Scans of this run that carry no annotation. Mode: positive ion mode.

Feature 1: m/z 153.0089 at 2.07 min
high, above 20% of base peak	78.998 97.007 110.017 123.006
mid, 5-20%	79.021 88.952 88.990 90.978 90.996 101.014 104.993 108.990 140.979 141.017

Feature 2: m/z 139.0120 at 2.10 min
high, above 20% of base peak	78.997 97.007
mid, 5-20%	82.961 88.990 91.986 92.992 95.997 97.993 100.998 106.011 107.991 109.041 116.009 122.973

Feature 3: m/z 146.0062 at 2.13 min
high, above 20% of base peak	70.958 85.998 86.993 88.966 90.945 93.058 95.009 97.005 99.005 104.016 108.959 116.908 134.921 140.943

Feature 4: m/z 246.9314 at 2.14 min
high, above 20% of base peak	90.901 140.997 143.986 153.893 159.006 168.917 168.991 171.902 186.928 187.001
mid, 5-20%	108.915 125.000 143.010 189.915

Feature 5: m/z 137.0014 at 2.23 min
high, above 20% of base peak	86.003 86.992 95.008 95.998 104.015
mid, 5-20%	77.988 86.897 87.993 97.006 99.004 102.953 107.000 116.006 116.992

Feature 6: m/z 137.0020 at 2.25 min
high, above 20% of base peak	77.987 86.004 86.992 95.009 95.999 104.013
mid, 5-20%	78.975 85.979 87.929 95.031 97.002 98.007 116.006
low, below 5%	88.989

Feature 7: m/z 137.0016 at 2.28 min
high, above 20% of base peak	77.985 86.003 86.992 95.008 95.999 104.014
mid, 5-20%	77.000 87.932 87.994 99.002 109.991 116.002 125.009
low, below 5%	94.877

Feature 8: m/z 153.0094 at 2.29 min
high, above 20% of base peak	78.998 97.007
mid, 5-20%	74.931 79.021 88.992 90.979 91.952 104.947 123.013 132.021 139.000 141.017 141.986
low, below 5%	140.980

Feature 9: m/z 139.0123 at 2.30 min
high, above 20% of base peak	78.996 88.987 97.008
mid, 5-20%	80.993 86.995 95.008 96.986 99.001 105.965 122.966 126.999 132.961

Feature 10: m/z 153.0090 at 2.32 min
high, above 20% of base peak	90.949 97.009 104.990 118.016
mid, 5-20%	78.995 88.993 99.016 101.013 108.988 109.010 119.019 127.001 140.986 141.019

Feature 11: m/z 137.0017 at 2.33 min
high, above 20% of base peak	77.986 86.003 86.992 95.009 95.999
mid, 5-20%	76.995 78.013 87.995 96.998 104.016 116.004 116.995 118.991 125.009

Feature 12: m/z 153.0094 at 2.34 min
high, above 20% of base peak	78.996 97.007 140.979
mid, 5-20%	72.938 74.928 79.018 90.946 96.972 101.011 109.010 115.019 141.016 142.991
low, below 5%	88.994

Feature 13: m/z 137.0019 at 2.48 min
high, above 20% of base peak	77.989 86.992 95.008 95.998 104.015
mid, 5-20%	86.006 87.994 105.008 125.012
low, below 5%	78.991 94.938 108.968 112.145 116.006

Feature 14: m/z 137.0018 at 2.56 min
high, above 20% of base peak	77.989 86.992 95.008 95.997 104.014 116.006
mid, 5-20%	76.999 86.002 87.990 91.120 96.911 96.987 107.991 125.012

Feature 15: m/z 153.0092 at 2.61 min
high, above 20% of base peak	74.930 78.997 97.007 104.996 118.016 123.006 140.977 141.016
mid, 5-20%	72.938 90.947 101.015 115.016 117.068 117.973

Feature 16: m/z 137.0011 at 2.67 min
high, above 20% of base peak	86.992 95.009 95.998 104.013
mid, 5-20%	77.987 86.004 96.999 106.999 116.004
low, below 5%	86.954 87.924 102.952 107.991 108.010

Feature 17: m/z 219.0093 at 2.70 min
high, above 20% of base peak	134.955 143.982 159.007
mid, 5-20%	78.998 90.947 94.002 98.987 99.005 116.002 120.944 122.987 140.995 150.957 200.998

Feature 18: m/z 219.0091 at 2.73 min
high, above 20% of base peak	140.995 143.981 159.006
mid, 5-20%	99.002 110.986 150.949 201.003
low, below 5%	97.009 98.978 107.959 138.950 156.960 170.989 196.931

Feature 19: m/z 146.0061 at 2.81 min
high, above 20% of base peak	77.989 86.069 86.992 87.899 89.935 92.987 95.010 96.001 109.995 118.054 134.924
mid, 5-20%	126.004 132.925 132.954

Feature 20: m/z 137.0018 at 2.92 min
high, above 20% of base peak	77.986 86.002 86.992 95.008 95.998 104.014
mid, 5-20%	87.998 97.004 102.952 116.006
low, below 5%	79.020 99.999 105.016 125.007

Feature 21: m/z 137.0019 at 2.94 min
high, above 20% of base peak	77.988 86.003 86.992 95.009 95.999 97.003 104.013
mid, 5-20%	87.926 87.995 94.982 116.007
low, below 5%	80.015 107.993 118.946

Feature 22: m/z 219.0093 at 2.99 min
high, above 20% of base peak	143.982 159.005
mid, 5-20%	125.970 140.998 161.994 201.000 219.009
low, below 5%	78.998 90.944 97.005 110.987 151.959 152.959 194.992

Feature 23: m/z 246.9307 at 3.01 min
high, above 20% of base peak	90.902 153.893 159.007 168.918 171.904 186.927 186.999 189.915
mid, 5-20%	108.912 125.002 143.010 143.981 168.990 204.932

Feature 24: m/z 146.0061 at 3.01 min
high, above 20% of base peak	86.003 90.951 95.009 95.999 116.006
mid, 5-20%	70.962 100.983 104.001 107.961 120.961 125.007 134.920 136.918 138.952

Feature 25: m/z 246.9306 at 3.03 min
high, above 20% of base peak	90.902 125.001 140.998 143.011 143.986 153.893 159.007 168.917 168.991 171.903 186.928 187.003 189.914
mid, 5-20%	161.019

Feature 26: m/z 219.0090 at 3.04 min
high, above 20% of base peak	143.981 159.007
mid, 5-20%	134.955 140.995 200.963 200.999 219.012
low, below 5%	99.003 118.941 140.938 144.966 158.959 161.993 203.086

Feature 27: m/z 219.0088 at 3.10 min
high, above 20% of base peak	143.983 159.006
mid, 5-20%	70.961 99.003 109.007 113.016 125.970 134.958 149.972 152.026 160.013 176.982 195.041 196.952

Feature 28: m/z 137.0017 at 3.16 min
high, above 20% of base peak	77.987 86.993 95.009 95.998 104.014
mid, 5-20%	76.996 85.984 86.002 87.991 95.978 96.994
low, below 5%	87.929 99.006 100.989

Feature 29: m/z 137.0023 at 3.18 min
high, above 20% of base peak	77.986 86.003 86.992 95.009 95.999 104.013
mid, 5-20%	76.995 87.993 97.003 107.002 116.003 120.960 125.009
low, below 5%	86.967

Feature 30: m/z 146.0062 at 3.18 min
high, above 20% of base peak	72.936 76.999 77.987 86.993 89.968 95.009 95.999 104.012 105.975 110.993 116.908 116.984 126.967 134.921

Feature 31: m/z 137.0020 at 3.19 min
high, above 20% of base peak	77.986 86.004 86.992 95.008 95.998 104.014
mid, 5-20%	73.980 76.999 79.017 87.928 94.027 102.953 108.011 116.005

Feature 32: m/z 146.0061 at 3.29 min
high, above 20% of base peak	95.008 96.001 104.013
mid, 5-20%	87.925 89.970 95.108 107.948 108.956 116.001 116.913 118.905 134.919 136.914

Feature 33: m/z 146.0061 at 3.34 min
high, above 20% of base peak	69.983 72.936 77.989 80.991 85.998 86.995 87.907 90.947 95.007 95.998 104.012 108.963 116.006 118.907

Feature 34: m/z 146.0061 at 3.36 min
high, above 20% of base peak	86.993 95.009 95.999 104.012 107.951 116.003
mid, 5-20%	70.956 71.927 81.994 87.996 90.946 108.010 126.967 136.954

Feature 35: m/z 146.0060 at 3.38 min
high, above 20% of base peak	76.989 77.000 95.008 107.952
mid, 5-20%	71.929 72.935 79.022 86.003 88.961 90.948 106.907 108.957 125.010 133.915

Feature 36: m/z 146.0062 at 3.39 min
high, above 20% of base peak	70.958 86.004 86.992 95.009 104.015 116.008
mid, 5-20%	72.938 75.966 76.996 77.982 78.013 95.862 95.999 102.016

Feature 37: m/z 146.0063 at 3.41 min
high, above 20% of base peak	77.988 86.993 94.970 95.007 95.998 100.940 104.014 134.924
mid, 5-20%	87.904 87.942 107.953 108.957 116.005 128.045

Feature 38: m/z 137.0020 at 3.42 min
high, above 20% of base peak	77.988 86.993 95.009 95.998 104.014
mid, 5-20%	76.998 86.000 87.930 101.997 116.006 120.136
low, below 5%	88.992 90.002 108.010

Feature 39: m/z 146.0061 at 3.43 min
high, above 20% of base peak	77.987 86.004 95.009 95.998 104.013 125.011
mid, 5-20%	70.966 86.977 86.993 88.059 89.962 107.952 118.908 132.924

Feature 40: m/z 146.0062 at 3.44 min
high, above 20% of base peak	72.930 86.001 88.914 90.003 91.943 95.010 95.998 102.950 104.015
mid, 5-20%	76.992 86.977 89.968 107.989 110.955

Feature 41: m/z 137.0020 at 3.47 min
high, above 20% of base peak	77.987 86.003 86.991 95.008 95.997 104.014
mid, 5-20%	87.929 90.001 108.006
low, below 5%	97.003 104.107 116.006 118.000 125.011

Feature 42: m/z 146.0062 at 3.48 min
high, above 20% of base peak	77.990 85.973 86.003 86.993 87.943 88.966 94.994 95.007 95.077 95.996 105.005 116.006 134.925 135.923

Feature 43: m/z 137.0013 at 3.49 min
high, above 20% of base peak	77.989 86.003 86.992 95.008 95.998 104.012
mid, 5-20%	76.998 88.000 88.995 94.989 97.008 98.007 107.009 108.011

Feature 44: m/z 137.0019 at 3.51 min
high, above 20% of base peak	86.993 95.008 95.998 104.014
mid, 5-20%	76.999 77.975 77.986 86.004 86.871 87.997 94.978 107.027
low, below 5%	108.981 117.995

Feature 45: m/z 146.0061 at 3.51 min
high, above 20% of base peak	81.011 86.994 87.998 95.008 95.998 104.013
mid, 5-20%	70.956 71.930 86.006 88.969 96.860 102.953 116.009 118.905

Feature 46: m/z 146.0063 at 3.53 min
high, above 20% of base peak	71.929 86.991 95.009 96.000 99.006
mid, 5-20%	77.987 86.000 104.014 108.009 108.956 117.061 117.133 125.011 134.920

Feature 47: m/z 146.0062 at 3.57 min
high, above 20% of base peak	72.932 77.986 80.013 86.988 88.002 89.966 94.992 95.008 96.011 98.980 104.014 116.004 116.991 135.926

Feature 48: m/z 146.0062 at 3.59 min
high, above 20% of base peak	78.071 86.996 95.008 95.999
mid, 5-20%	85.925 86.002 86.071 90.951 91.945 97.000 107.946 108.958 116.002 130.964

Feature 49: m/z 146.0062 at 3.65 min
high, above 20% of base peak	86.004 95.010
mid, 5-20%	70.952 72.932 77.987 78.973 86.991 88.969 104.010 106.926 108.995 116.006 116.973 125.010

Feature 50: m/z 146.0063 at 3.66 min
high, above 20% of base peak	72.936 86.995 90.939 94.942 95.011 96.000 104.016 116.009
mid, 5-20%	77.984 79.022 80.013 125.012 134.917 136.931

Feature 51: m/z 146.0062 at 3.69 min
high, above 20% of base peak	86.001 86.992 87.903 95.010 95.996 97.001 104.011 109.989 116.909 123.991 125.014 134.919
mid, 5-20%	90.948 119.913

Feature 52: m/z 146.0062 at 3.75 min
high, above 20% of base peak	77.985 86.992 95.008 99.004
mid, 5-20%	70.956 104.013 106.965 121.968 125.958 136.953

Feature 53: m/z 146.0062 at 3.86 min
high, above 20% of base peak	86.000 86.990 89.940 95.010 96.000

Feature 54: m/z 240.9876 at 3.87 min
high, above 20% of base peak	84.959 162.974 180.984 198.993
mid, 5-20%	71.944 102.969 120.979 138.988 147.948 152.987 163.089 172.979 174.994 183.972

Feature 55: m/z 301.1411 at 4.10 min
high, above 20% of base peak	134.951 152.959 161.060 171.005 199.043
mid, 5-20%	148.055 166.938 178.944 183.078 249.884 259.050 298.880

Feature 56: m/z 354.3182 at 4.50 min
high, above 20% of base peak	77.009 79.019 93.038 95.016 331.304
mid, 5-20%	78.959 105.079 113.028 131.089 174.080 263.232 266.867 311.264 313.295

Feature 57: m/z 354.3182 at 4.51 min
high, above 20% of base peak	79.020 95.014 117.072 131.089 331.300
mid, 5-20%	93.033 99.062 119.072 135.076 143.002 161.097 191.134 313.297 354.317

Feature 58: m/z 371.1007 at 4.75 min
high, above 20% of base peak	73.046 225.044 267.001 268.980 283.032 285.009 299.065 303.024 355.070
mid, 5-20%	91.056 109.068 281.055 286.013 300.060

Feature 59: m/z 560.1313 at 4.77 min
high, above 20% of base peak	560.135
low, below 5%	191.072 224.058 229.039 243.876 264.138 285.817 288.026 368.173 378.076 391.306 439.162 513.175 536.187

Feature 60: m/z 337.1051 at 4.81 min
high, above 20% of base peak	290.869 337.106
mid, 5-20%	97.075 104.040 121.109 141.043 191.072 211.861 219.878 230.886 236.879 319.188
low, below 5%	215.093

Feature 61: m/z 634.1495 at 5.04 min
high, above 20% of base peak	634.154
low, below 5%	225.060 226.064 227.037 228.040 358.065 360.060

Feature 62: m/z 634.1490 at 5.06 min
high, above 20% of base peak	634.153
low, below 5%	73.045 97.106 115.093 150.945 224.079 226.043 226.075 227.041 289.003 302.065 360.064 376.089 630.478

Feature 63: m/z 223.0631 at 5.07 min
high, above 20% of base peak	73.051 133.015 151.020 155.020 169.037 196.978 207.026 209.009
mid, 5-20%	91.054 93.072 132.946 155.977 168.055 211.990

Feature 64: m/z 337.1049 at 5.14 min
high, above 20% of base peak	337.104
mid, 5-20%	97.101 100.112 111.115 121.102 159.114 163.076 163.155 191.071 204.878 236.871 249.146 251.089 277.169

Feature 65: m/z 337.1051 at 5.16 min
high, above 20% of base peak	337.106
mid, 5-20%	101.951 107.086 123.113 149.129 168.009 171.914 184.891 216.902 222.126 256.266 258.869 291.178 296.321

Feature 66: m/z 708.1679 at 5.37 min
high, above 20% of base peak	708.173
low, below 5%	92.084 223.062 225.044 226.044 227.041 287.004 303.060 353.102 359.067 362.035 371.164 373.093 433.082

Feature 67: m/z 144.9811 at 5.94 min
high, above 20% of base peak	121.964 131.960
mid, 5-20%	98.951 118.964 121.938 123.970
low, below 5%	77.938

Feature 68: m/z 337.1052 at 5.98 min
high, above 20% of base peak	337.109
mid, 5-20%	116.079 137.057 137.129 142.118 164.939 295.871 326.915
low, below 5%	184.861

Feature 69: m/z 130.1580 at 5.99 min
high, above 20% of base peak	78.013 130.159
mid, 5-20%	107.434 116.967

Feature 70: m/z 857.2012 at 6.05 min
high, above 20% of base peak	857.208
low, below 5%	80.945 169.059 225.057 285.016 288.004 301.054 357.065 359.066 361.024 375.055 825.899 842.288 855.204

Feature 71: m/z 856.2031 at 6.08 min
high, above 20% of base peak	856.212
low, below 5%	73.030 158.962 162.995 184.892 216.923 288.031 357.066 358.073 359.070 431.076 461.152 496.026 658.432

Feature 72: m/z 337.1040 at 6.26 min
high, above 20% of base peak	337.105
mid, 5-20%	107.968 109.101 123.114 125.095 132.984 140.983 182.896 268.996 272.886 278.999 279.127 308.901
low, below 5%	277.130

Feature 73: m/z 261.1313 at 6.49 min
high, above 20% of base peak	261.130
mid, 5-20%	156.963 170.992 189.085 194.014
low, below 5%	79.020 102.944 116.972 134.982 154.967 179.106 206.114 228.895 230.859

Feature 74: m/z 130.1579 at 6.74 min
high, above 20% of base peak	126.973 130.160
mid, 5-20%	118.968

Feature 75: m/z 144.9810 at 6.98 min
high, above 20% of base peak	121.966 131.962
mid, 5-20%	98.950 122.974
low, below 5%	80.940

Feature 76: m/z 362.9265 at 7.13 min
high, above 20% of base peak	90.975 158.963 226.948
mid, 5-20%	136.924 159.965 163.001 201.085 222.865 254.890 258.902 302.876 326.009 339.924 350.015

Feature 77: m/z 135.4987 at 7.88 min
high, above 20% of base peak	72.935 85.999 86.992 90.949 95.009 95.998 100.941 104.013 108.961 116.909
mid, 5-20%	71.929 87.905 99.005 124.986

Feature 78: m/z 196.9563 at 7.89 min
high, above 20% of base peak	79.025 134.955 150.950 152.968 173.988
mid, 5-20%	72.935 90.948 119.930 137.945 139.023 141.953 155.953 168.959 178.953

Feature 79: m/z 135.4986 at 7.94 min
high, above 20% of base peak	72.935 77.987 86.001 86.976 86.991 90.947 95.008 95.997 104.012 116.908
mid, 5-20%	89.946 95.985 100.942 108.957

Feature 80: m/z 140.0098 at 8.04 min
high, above 20% of base peak	78.996 97.007 99.003
mid, 5-20%	80.991 90.941 91.980 100.003 103.959 105.966 116.971 124.962 125.975 127.954 140.012

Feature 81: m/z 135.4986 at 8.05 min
high, above 20% of base peak	72.937 77.986 79.021 86.993 89.943 90.949 95.008 95.996 100.944 104.014 105.917 108.958
mid, 5-20%	88.955 116.906

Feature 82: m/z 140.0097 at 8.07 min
high, above 20% of base peak	80.992 96.002 97.006 99.003
mid, 5-20%	78.990 79.022 88.993 89.023 89.995 110.010 115.021 117.014 119.013 127.985

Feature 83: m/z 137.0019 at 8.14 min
high, above 20% of base peak	86.004 86.991 95.009 95.998 104.014
mid, 5-20%	77.987 87.994
low, below 5%	72.936 85.959 91.981 97.008 116.006 118.947 125.011

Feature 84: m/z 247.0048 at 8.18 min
high, above 20% of base peak	143.012 143.983 159.007 168.992 186.926 187.000
mid, 5-20%	90.902 125.000 140.999 153.896 157.013 168.916 171.906 189.914

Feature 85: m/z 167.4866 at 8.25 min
high, above 20% of base peak	78.994 79.020 90.948 97.008 100.000 101.998 109.007 116.907 119.932 123.989 134.956 152.965 155.952 157.010

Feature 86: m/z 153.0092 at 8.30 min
high, above 20% of base peak	78.997 97.007
mid, 5-20%	72.929 88.991 90.948 104.994 108.989 110.018 118.016 123.008 139.002 140.979 141.015 141.988

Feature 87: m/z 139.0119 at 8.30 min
high, above 20% of base peak	86.993 95.013 97.007
mid, 5-20%	78.991 88.002 88.992 95.997 96.942 102.952 104.959 108.012 116.969 122.969 135.944

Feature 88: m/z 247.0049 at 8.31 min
high, above 20% of base peak	140.997 143.012 143.982 159.006 168.993 186.928 187.001
mid, 5-20%	125.000 153.893 157.011 166.995 168.917 171.904 189.911

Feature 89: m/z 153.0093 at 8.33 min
high, above 20% of base peak	78.998 97.007 104.994 123.008 139.006 140.980 141.017
mid, 5-20%	72.935 108.989 109.010 110.018 118.013 122.968 135.927

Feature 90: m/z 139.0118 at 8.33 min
high, above 20% of base peak	78.995 88.990 97.006
mid, 5-20%	77.988 87.056 93.990 95.997 100.992 104.012 108.989 113.963 115.014 121.998 122.970

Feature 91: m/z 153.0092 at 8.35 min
high, above 20% of base peak	78.996 97.008 140.980 141.017
mid, 5-20%	72.935 90.946 90.979 108.958 108.991 110.019 118.016 123.009 139.003 141.990

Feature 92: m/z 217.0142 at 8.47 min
high, above 20% of base peak	78.997 97.007 139.001 141.988 157.012
mid, 5-20%	80.999 90.982 118.003 120.988 123.975 217.013
low, below 5%	79.036 106.016 159.011

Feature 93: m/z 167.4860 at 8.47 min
high, above 20% of base peak	72.937 79.000 79.024 97.007 99.998 100.991 101.998 108.014 108.961 120.980 134.921 134.953 152.969 157.014

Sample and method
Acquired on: Maxis II HD Bruker q-TOF
Run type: blank
Dataset: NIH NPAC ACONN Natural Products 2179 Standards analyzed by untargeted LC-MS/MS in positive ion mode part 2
